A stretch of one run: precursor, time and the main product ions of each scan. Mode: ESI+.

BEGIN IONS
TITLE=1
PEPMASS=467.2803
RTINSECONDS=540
229.087 100
449.270 45
247.099 21
339.294 19
450.270 18
230.090 11
183.042 11
340.296 7
201.056 6
467.276 5
211.077 5
447.285 4
250.162 4
201.091 3
187.072 3
185.095 3
173.095 3
248.103 3
205.081 3
166.085 2
203.179 2
133.102 2
END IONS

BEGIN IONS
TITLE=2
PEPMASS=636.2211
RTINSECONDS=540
335.127 100
324.085 99
636.215 41
336.134 17
633.254 9
313.146 8
325.092 7
337.127 7
266.164 7
284.134 6
181.090 6
487.278 6
196.111 6
282.078 6
487.687 5
633.197 5
477.663 5
353.138 5
183.096 5
634.307 5
338.099 5
310.106 5
END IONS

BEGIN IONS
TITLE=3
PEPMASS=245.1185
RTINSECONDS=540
189.056 100
245.119 86
219.080 66
131.053 21
187.048 16
221.099 14
190.044 13
210.044 13
210.074 12
240.907 12
125.090 10
185.909 10
170.967 10
199.068 9
201.039 9
229.081 9
231.090 9
165.155 7
171.076 7
188.973 7
110.975 6
204.076 6
END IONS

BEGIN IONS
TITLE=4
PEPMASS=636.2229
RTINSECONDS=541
335.125 100
324.085 94
636.220 92
336.122 29
325.084 19
353.133 13
324.000 13
335.081 11
245.089 9
302.151 8
381.209 8
327.155 8
631.750 8
634.316 8
158.087 8
195.053 8
394.086 8
336.997 7
550.886 7
608.841 7
634.353 7
189.030 7
END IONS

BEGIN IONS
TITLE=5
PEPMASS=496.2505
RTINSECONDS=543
257.082 100
252.175 98
496.252 67
251.163 47
313.143 46
196.115 42
250.158 36
215.037 30
181.088 20
258.086 18
253.174 15
259.098 15
372.157 15
198.128 14
236.136 14
220.113 10
195.101 10
479.276 9
235.136 9
215.068 9
260.107 8
221.117 8
END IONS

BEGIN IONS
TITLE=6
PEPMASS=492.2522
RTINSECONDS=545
250.160 100
251.165 27
234.128 16
235.135 15
252.172 12
220.112 9
313.147 9
196.111 7
237.148 3
236.142 3
195.109 3
303.060 3
181.091 3
253.182 3
208.127 3
161.133 2
269.077 2
194.096 2
250.108 2
314.165 2
END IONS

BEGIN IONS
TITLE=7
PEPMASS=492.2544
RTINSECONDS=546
250.159 100
235.136 24
251.163 20
234.129 17
220.113 17
252.169 7
221.118 4
180.082 4
206.097 4
253.177 4
236.139 3
195.103 3
313.147 3
196.114 2
END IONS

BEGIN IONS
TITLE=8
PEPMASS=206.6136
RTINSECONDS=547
204.110 100
195.106 53
146.998 22
143.997 19
128.987 16
172.102 13
132.095 12
165.010 12
131.087 11
121.105 11
169.114 10
125.987 10
164.076 10
187.108 9
173.113 9
83.090 9
119.003 9
199.072 8
117.067 8
161.010 7
181.103 7
166.112 7
END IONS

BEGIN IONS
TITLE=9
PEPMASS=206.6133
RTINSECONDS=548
204.111 100
195.106 38
186.100 19
181.107 8
110.973 8
172.100 7
93.072 7
84.959 7
153.076 5
123.117 5
190.108 5
128.985 5
95.086 5
143.996 5
91.054 5
119.087 5
121.099 4
171.032 4
204.082 4
164.100 4
159.105 4
204.980 4
END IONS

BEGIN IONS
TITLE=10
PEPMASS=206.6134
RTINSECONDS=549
204.109 100
195.106 49
186.103 13
181.107 10
81.069 7
173.107 7
84.960 7
128.988 7
155.047 6
110.975 5
168.101 5
121.102 5
154.102 5
162.017 5
109.099 4
177.092 4
162.081 3
182.119 3
125.082 3
152.983 3
161.015 3
187.892 3
END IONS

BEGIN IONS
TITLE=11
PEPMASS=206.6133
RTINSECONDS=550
204.111 100
195.105 36
186.101 17
181.104 8
125.985 8
204.077 7
161.011 6
143.999 5
146.996 5
128.984 4
154.106 4
195.030 4
147.999 4
178.083 4
203.136 4
149.091 4
106.070 4
151.025 4
170.111 4
171.070 4
172.106 4
91.048 3
END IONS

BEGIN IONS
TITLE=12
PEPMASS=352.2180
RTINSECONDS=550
352.216 100
195.105 19
204.111 18
333.243 10
232.123 10
186.097 8
350.148 7
324.183 5
128.992 5
183.108 5
315.230 5
233.132 5
349.055 5
159.118 4
213.111 4
350.267 4
240.123 4
190.114 4
83.084 4
313.147 4
95.086 4
203.021 4
END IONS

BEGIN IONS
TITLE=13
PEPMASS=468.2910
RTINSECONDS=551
252.175 100
468.290 63
196.113 43
412.226 29
250.158 14
181.089 14
180.079 12
300.136 11
465.285 10
318.226 10
229.080 8
358.069 8
308.177 8
356.161 7
184.120 7
201.095 7
183.103 7
183.042 6
364.092 6
238.167 6
220.113 5
87.054 5
END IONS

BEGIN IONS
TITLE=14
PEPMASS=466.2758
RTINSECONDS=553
466.276 100
250.159 79
229.086 38
251.164 25
220.113 21
449.264 18
181.089 15
311.193 14
313.141 14
234.129 13
316.205 12
175.040 11
248.146 11
363.160 11
195.106 10
235.136 9
183.042 9
308.175 9
194.104 9
252.178 8
243.111 8
193.093 8
END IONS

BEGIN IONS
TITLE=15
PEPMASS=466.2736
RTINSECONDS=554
250.160 100
466.275 66
229.089 54
251.164 19
449.276 17
235.135 13
220.114 10
175.039 9
234.127 9
161.131 9
252.177 8
121.103 8
464.257 8
187.040 7
253.176 7
339.295 7
463.316 7
367.162 6
195.097 6
219.072 6
313.144 6
205.086 6
END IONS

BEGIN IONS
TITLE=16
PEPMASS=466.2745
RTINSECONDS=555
250.163 100
229.088 85
466.274 63
230.088 37
441.138 37
464.264 37
247.106 36
415.115 32
252.175 32
316.212 26
416.112 25
235.137 24
336.134 24
455.172 24
313.146 22
242.224 21
339.297 21
449.025 21
450.272 20
196.109 20
251.164 20
311.193 19
END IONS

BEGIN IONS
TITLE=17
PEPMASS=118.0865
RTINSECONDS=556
118.087 100
76.932 11
END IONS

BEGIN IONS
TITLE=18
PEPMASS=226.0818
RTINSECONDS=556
203.066 100
215.076 91
213.055 67
131.051 63
173.060 55
175.046 55
187.037 49
149.853 46
204.110 37
152.992 29
186.098 28
161.972 26
202.048 25
178.997 24
214.075 24
221.080 24
211.081 23
157.067 21
221.909 21
183.085 20
206.123 20
210.094 20
END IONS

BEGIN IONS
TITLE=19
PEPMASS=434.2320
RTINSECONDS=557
434.231 100
342.140 51
186.056 20
366.177 17
351.145 14
242.120 13
343.143 11
351.124 11
174.058 10
249.125 9
314.109 8
354.152 8
264.102 8
271.099 8
357.129 6
321.224 6
132.047 6
368.891 6
136.935 5
313.145 5
267.118 5
288.940 5
END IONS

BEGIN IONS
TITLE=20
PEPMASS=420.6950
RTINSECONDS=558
341.123 100
350.129 46
332.117 25
342.123 9
387.113 6
313.145 5
419.167 4
257.083 4
353.138 4
343.125 4
326.102 4
333.121 4
271.097 3
334.120 2
384.158 2
321.090 2
363.076 2
END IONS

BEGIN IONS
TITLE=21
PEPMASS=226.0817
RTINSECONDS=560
212.071 100
203.067 76
131.004 58
203.132 43
173.058 40
212.136 37
215.081 36
175.038 29
200.794 27
149.011 27
215.138 26
203.199 25
169.064 24
214.790 23
163.042 21
113.962 18
198.103 17
222.084 16
224.114 16
92.901 15
188.785 15
115.056 15
END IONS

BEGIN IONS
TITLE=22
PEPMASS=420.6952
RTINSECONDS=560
341.124 100
350.128 45
332.119 38
342.124 8
419.163 7
375.156 4
359.136 4
313.148 4
351.132 3
333.115 3
353.133 3
375.653 3
332.344 3
366.149 3
369.100 3
271.101 2
341.846 2
257.083 2
321.094 2
362.140 2
END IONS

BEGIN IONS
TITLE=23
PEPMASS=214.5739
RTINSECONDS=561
212.070 100
203.065 46
193.062 22
182.050 20
203.141 18
167.024 18
212.029 16
182.109 15
184.113 15
161.038 13
178.079 13
174.978 12
141.069 12
175.038 12
194.056 12
143.992 11
175.079 11
191.045 11
163.081 9
181.106 9
85.965 9
204.936 8
END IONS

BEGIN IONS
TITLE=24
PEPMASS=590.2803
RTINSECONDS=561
488.190 100
341.119 75
522.223 56
488.693 45
590.274 31
350.128 25
411.362 23
556.747 23
313.149 21
332.117 20
522.717 20
556.251 19
381.208 19
557.758 18
326.101 17
387.113 17
341.353 15
557.244 14
250.158 13
489.185 13
576.766 13
314.149 13
END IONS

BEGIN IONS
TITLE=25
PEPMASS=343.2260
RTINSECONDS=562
343.225 100
308.102 21
341.203 13
299.099 10
341.247 10
340.118 10
331.114 9
201.992 9
273.113 7
289.050 7
199.059 7
201.040 6
312.094 6
243.177 6
327.060 6
126.060 6
225.855 6
290.090 5
149.131 5
269.122 5
301.071 5
315.180 5
END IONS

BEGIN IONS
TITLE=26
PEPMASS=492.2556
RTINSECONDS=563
250.160 100
313.145 24
251.162 18
252.175 15
234.128 13
220.112 5
235.134 5
314.144 4
181.088 4
180.080 4
196.110 4
221.120 4
236.143 3
259.100 3
183.107 3
195.110 3
194.099 3
253.176 2
271.096 2
111.092 2
215.036 2
END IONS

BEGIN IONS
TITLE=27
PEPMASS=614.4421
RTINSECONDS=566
614.444 100
135.117 7
210.088 7
295.239 7
245.086 6
201.167 5
302.103 4
417.326 4
612.222 4
324.087 4
189.093 4
340.123 4
611.316 4
100.075 3
281.192 3
149.103 2
244.189 2
314.259 2
311.104 2
408.839 2
589.364 2
123.115 2
END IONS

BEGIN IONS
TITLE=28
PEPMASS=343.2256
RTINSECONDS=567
343.223 100
263.063 15
308.109 14
125.057 13
252.197 11
272.864 11
82.078 10
290.083 10
299.099 10
282.321 9
308.910 9
167.042 8
289.292 8
229.078 7
235.120 7
335.911 7
243.177 7
149.131 7
219.016 7
233.084 7
241.156 7
331.025 7
END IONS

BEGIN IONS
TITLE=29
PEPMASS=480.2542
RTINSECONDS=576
252.175 100
424.191 47
480.255 36
196.113 34
253.178 20
425.192 11
181.089 10
197.119 9
198.128 8
318.224 8
234.130 6
302.082 6
184.112 6
213.056 5
182.095 5
229.089 4
241.089 4
235.135 4
180.082 3
368.130 3
183.104 3
194.100 3
END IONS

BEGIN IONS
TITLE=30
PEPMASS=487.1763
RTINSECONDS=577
245.083 100
259.099 27
487.172 20
313.141 17
229.087 14
431.112 13
199.073 12
217.086 12
246.097 11
300.086 11
415.161 11
365.043 10
475.270 9
485.255 9
440.496 9
147.051 9
288.099 9
395.126 9
325.144 8
411.134 8
310.908 8
321.062 7
END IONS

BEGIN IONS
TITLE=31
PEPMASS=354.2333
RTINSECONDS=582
354.233 100
205.120 6
196.114 5
214.125 4
335.256 4
317.245 4
110.973 3
146.994 3
95.084 2
352.259 2
331.301 2
165.010 2
300.243 2
321.213 2
141.090 2
159.116 2
174.115 2
277.143 1
321.693 1
147.117 1
93.995 1
109.098 1
END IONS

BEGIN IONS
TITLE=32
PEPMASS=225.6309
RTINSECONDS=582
205.120 100
214.123 74
196.111 23
223.129 15
125.000 8
215.129 7
182.116 7
141.093 7
161.013 6
81.067 6
142.016 6
158.059 6
83.088 5
204.968 5
110.975 5
193.102 5
95.087 5
137.014 5
162.120 5
213.051 5
214.061 5
119.977 5
END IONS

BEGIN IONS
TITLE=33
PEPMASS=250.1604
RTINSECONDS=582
205.118 100
214.124 71
250.163 60
196.114 32
234.130 30
217.126 25
235.135 16
182.111 13
220.114 13
191.119 8
180.074 7
226.144 7
161.010 6
135.115 6
168.076 6
173.015 6
206.117 5
227.126 5
184.112 5
156.080 5
158.060 5
184.090 5
END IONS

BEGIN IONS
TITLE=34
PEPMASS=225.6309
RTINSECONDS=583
214.125 100
205.120 68
196.113 30
223.129 14
177.059 8
146.998 6
82.979 5
146.058 5
223.073 5
134.087 5
174.120 4
182.117 4
199.048 4
147.063 4
136.049 4
201.136 4
132.090 4
182.056 4
128.052 3
191.029 3
191.123 3
105.069 3
END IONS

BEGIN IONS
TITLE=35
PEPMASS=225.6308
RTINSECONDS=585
205.119 100
214.120 85
196.117 47
175.037 18
117.981 17
191.119 17
182.117 15
184.117 13
194.033 13
151.071 12
221.112 12
157.107 12
154.010 11
205.159 11
222.140 10
221.149 10
183.964 10
217.121 10
163.113 9
216.802 9
205.232 8
95.084 8
END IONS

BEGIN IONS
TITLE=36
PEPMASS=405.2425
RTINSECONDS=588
403.187 100
189.055 53
255.101 42
405.240 41
269.118 22
203.071 14
163.148 12
256.102 8
229.086 8
149.131 7
190.060 7
131.050 6
187.040 6
199.038 5
243.103 5
337.181 5
121.100 5
403.137 5
159.045 5
95.085 5
281.116 4
311.169 4
END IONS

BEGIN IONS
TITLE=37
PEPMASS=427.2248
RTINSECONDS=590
427.225 100
381.206 71
382.210 24
325.138 10
175.040 6
379.072 6
266.150 6
392.238 6
229.087 5
351.161 5
353.214 5
422.720 5
283.010 4
422.215 4
396.240 4
163.084 4
231.105 4
359.736 4
340.300 4
384.219 4
243.115 3
380.882 3
END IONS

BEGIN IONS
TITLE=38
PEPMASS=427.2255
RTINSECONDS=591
427.224 100
381.207 62
382.206 17
325.151 6
266.156 4
340.169 4
340.123 4
407.203 4
326.152 4
313.143 3
380.043 3
83.053 3
128.062 3
118.077 3
185.028 3
281.092 3
316.906 3
385.873 3
259.045 2
271.115 2
327.145 2
407.665 2
END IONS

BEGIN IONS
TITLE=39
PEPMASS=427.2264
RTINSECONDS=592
427.224 100
381.206 82
382.212 23
181.093 18
264.166 12
340.118 12
250.158 11
339.117 11
284.059 10
353.209 9
325.149 9
196.109 8
409.277 8
203.029 7
310.109 7
194.093 7
234.129 7
240.086 7
293.911 6
299.114 6
205.091 6
248.783 6
END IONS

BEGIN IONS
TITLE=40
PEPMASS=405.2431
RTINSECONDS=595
189.055 100
255.102 90
269.116 56
203.070 29
163.148 27
405.246 26
229.090 25
281.117 21
256.107 19
131.049 19
199.038 13
243.101 12
175.040 12
190.060 11
270.122 10
403.193 8
323.160 8
149.134 8
121.102 8
295.138 7
107.084 7
283.134 7
END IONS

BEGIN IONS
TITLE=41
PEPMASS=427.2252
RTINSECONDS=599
427.223 100
313.144 11
409.242 8
396.278 6
383.213 6
196.104 6
173.056 5
382.208 5
358.876 5
296.064 4
269.105 4
421.251 4
257.108 4
316.061 4
232.034 3
381.848 3
395.012 3
416.159 3
181.085 3
193.161 3
259.251 3
381.019 3
END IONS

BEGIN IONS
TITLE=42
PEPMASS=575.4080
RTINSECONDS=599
250.159 100
86.096 89
252.178 55
227.178 43
324.120 42
381.210 34
557.318 32
518.863 30
251.167 22
575.414 21
345.240 17
519.356 17
551.114 16
183.154 15
196.113 15
235.132 14
182.091 13
199.182 13
217.139 12
437.311 12
340.257 12
324.229 11
END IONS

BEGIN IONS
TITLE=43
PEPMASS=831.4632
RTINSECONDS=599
427.227 100
428.230 32
252.183 27
603.374 25
245.121 17
250.162 17
379.263 17
123.116 16
381.213 16
412.678 16
604.390 16
643.646 16
149.129 15
189.058 15
242.121 15
257.086 15
218.108 14
244.124 14
808.002 14
327.165 14
453.129 14
827.994 14
END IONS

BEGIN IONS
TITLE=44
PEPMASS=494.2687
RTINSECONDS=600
252.176 100
196.113 33
253.178 16
250.157 13
259.105 12
284.178 10
184.110 9
344.943 8
313.144 8
169.087 7
229.090 7
244.111 7
350.159 7
115.087 6
238.164 6
494.273 6
229.044 6
364.672 6
194.097 5
305.155 5
368.878 5
226.948 5
END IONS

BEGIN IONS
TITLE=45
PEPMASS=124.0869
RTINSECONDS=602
124.087 100
97.028 5
END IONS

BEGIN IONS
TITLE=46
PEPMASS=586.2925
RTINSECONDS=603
586.295 100
334.119 13
335.113 8
259.099 7
314.136 6
381.209 6
331.263 5
342.202 4
249.044 4
476.218 4
194.096 4
319.084 4
307.166 4
326.165 4
305.098 4
246.069 3
287.123 3
352.124 3
165.102 3
172.067 3
478.853 3
176.050 3
END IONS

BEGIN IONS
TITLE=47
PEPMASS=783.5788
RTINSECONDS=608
403.282 100
404.287 24
403.191 10
405.287 2
404.198 2
END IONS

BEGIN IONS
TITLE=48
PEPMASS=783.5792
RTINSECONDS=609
403.283 100
404.287 25
403.192 16
404.193 6
405.290 5
END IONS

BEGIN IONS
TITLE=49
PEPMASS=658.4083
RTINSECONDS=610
658.406 100
306.147 72
375.255 34
181.088 29
196.112 24
266.154 19
307.156 10
419.212 9
182.090 8
403.184 7
306.110 6
656.419 6
267.157 5
242.117 5
197.120 5
324.160 5
403.281 5
338.105 4
285.178 4
314.037 4
369.052 3
656.309 3
END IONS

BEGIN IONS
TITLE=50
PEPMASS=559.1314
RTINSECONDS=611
559.133 100
373.103 6
223.064 4
225.049 3
301.059 2
372.106 2
357.066 2
300.058 2
447.115 2
226.056 2
308.117 2
313.144 1
374.096 1
269.005 1
372.981 1
299.073 1
285.014 1
355.082 1
224.069 1
473.089 1
407.172 1
108.054 1
END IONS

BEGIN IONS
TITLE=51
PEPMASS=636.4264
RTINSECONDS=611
266.154 100
196.114 72
284.164 52
181.089 40
238.158 23
224.108 23
636.424 20
267.159 17
168.081 15
121.029 15
618.408 12
197.113 11
248.146 10
285.170 10
183.103 9
619.418 9
621.325 8
182.097 8
239.162 7
180.085 6
194.099 6
196.085 6
END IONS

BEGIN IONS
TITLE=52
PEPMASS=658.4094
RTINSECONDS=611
658.408 100
419.221 88
375.251 59
306.147 49
196.114 27
121.030 15
307.148 15
181.086 13
420.216 11
420.234 11
242.121 11
352.164 10
168.081 10
265.079 10
403.276 9
351.153 9
214.123 9
147.119 9
376.253 8
267.160 8
656.386 8
197.115 8
END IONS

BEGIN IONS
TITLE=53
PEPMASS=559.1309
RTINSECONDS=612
559.132 100
373.095 3
374.099 2
371.103 2
372.103 2
357.065 2
299.075 1
225.054 1
226.045 1
227.042 1
301.061 1
355.073 1
288.008 1
300.074 1
223.064 1
302.065 1
556.309 1
224.064 1
488.936 1
375.090 1
288.060 1
373.444 1
END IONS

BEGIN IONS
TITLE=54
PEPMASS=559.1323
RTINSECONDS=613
559.132 100
373.102 5
223.061 2
225.064 2
301.066 2
371.103 2
356.073 1
374.099 1
300.067 1
287.011 1
355.066 1
361.026 1
372.106 1
227.040 1
286.013 1
224.067 1
299.060 1
357.066 1
285.023 1
299.087 1
303.028 1
375.099 1
END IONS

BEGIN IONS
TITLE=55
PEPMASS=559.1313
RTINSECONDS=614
559.132 100
373.100 7
374.092 6
225.066 4
224.067 3
301.075 3
121.024 3
213.052 3
259.098 2
372.100 2
515.194 2
557.300 2
313.150 2
223.064 2
473.840 2
229.086 2
422.129 2
351.094 2
179.142 2
182.096 2
219.036 2
556.056 2
END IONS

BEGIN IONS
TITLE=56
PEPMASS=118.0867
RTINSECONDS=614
118.088 100
105.024 8
103.955 5
96.995 4
END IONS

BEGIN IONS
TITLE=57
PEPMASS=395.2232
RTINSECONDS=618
395.223 100
365.174 19
339.154 14
393.209 13
366.184 10
337.179 9
367.220 8
353.183 6
337.148 5
237.126 5
279.107 5
307.134 4
313.166 4
366.013 4
293.165 4
251.131 4
353.281 4
155.035 4
250.168 4
269.110 4
300.041 4
279.139 3
END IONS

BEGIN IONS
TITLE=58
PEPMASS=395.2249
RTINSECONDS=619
395.220 100
393.211 24
217.099 18
265.136 17
365.171 17
308.908 16
283.098 15
325.147 15
229.094 14
307.128 14
359.211 14
272.143 13
323.150 13
81.061 12
309.119 12
196.092 11
216.064 11
271.081 11
350.070 11
362.171 11
376.040 11
120.044 10
END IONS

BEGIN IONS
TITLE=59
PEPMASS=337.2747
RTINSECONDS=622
319.264 100
337.278 67
193.122 54
235.168 47
165.091 45
83.084 41
124.050 29
320.271 28
85.102 26
111.119 26
253.180 26
137.095 25
97.098 23
263.207 23
291.271 23
153.090 22
179.106 22
93.067 21
169.086 21
301.251 21
123.117 21
137.059 21
END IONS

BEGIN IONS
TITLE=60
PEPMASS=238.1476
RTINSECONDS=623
226.149 100
217.145 42
167.025 25
149.015 15
215.133 15
131.001 12
142.984 12
211.801 12
217.042 10
141.091 9
116.986 9
185.041 9
174.994 8
190.985 8
217.100 8
93.068 8
221.194 7
183.208 7
173.917 6
139.074 6
172.920 5
226.125 5
END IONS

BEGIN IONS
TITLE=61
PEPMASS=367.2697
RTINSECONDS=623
367.272 100
131.002 44
365.141 35
243.150 31
149.016 30
167.024 18
221.038 16
259.098 15
203.029 13
213.061 12
215.134 12
365.240 11
365.268 11
196.055 10
365.185 10
153.993 9
273.163 9
339.171 9
153.021 8
203.010 8
207.999 8
359.240 8
END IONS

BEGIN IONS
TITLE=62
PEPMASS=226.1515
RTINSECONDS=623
175.041 100
185.060 46
213.057 44
183.080 43
158.983 39
221.168 37
161.970 26
187.042 26
201.056 26
201.085 25
210.921 25
145.068 25
147.043 24
131.052 23
149.013 23
184.983 22
211.082 20
226.150 20
117.982 19
211.988 19
181.054 18
99.968 16
END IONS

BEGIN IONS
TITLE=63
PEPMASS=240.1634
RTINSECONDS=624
226.153 100
217.144 96
149.012 82
131.004 39
167.023 36
95.085 29
208.145 17
85.099 16
229.153 12
175.040 11
219.150 11
185.032 10
123.120 9
207.128 9
229.111 8
83.083 8
213.894 8
150.017 8
131.970 8
111.116 7
238.157 7
217.856 7
END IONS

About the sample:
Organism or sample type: Citrus sinensis
Mass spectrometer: maXis 4G
Preparation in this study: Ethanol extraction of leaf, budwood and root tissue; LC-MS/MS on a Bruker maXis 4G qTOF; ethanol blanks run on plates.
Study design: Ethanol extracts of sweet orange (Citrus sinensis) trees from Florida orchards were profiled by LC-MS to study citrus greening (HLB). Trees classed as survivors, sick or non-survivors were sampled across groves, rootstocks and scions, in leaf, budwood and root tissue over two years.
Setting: orchard grove
Disease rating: 3
Material: Roots
Extract: ethanol
Strain: Hamlin scion
Genotype: rootstock Swingle
Project: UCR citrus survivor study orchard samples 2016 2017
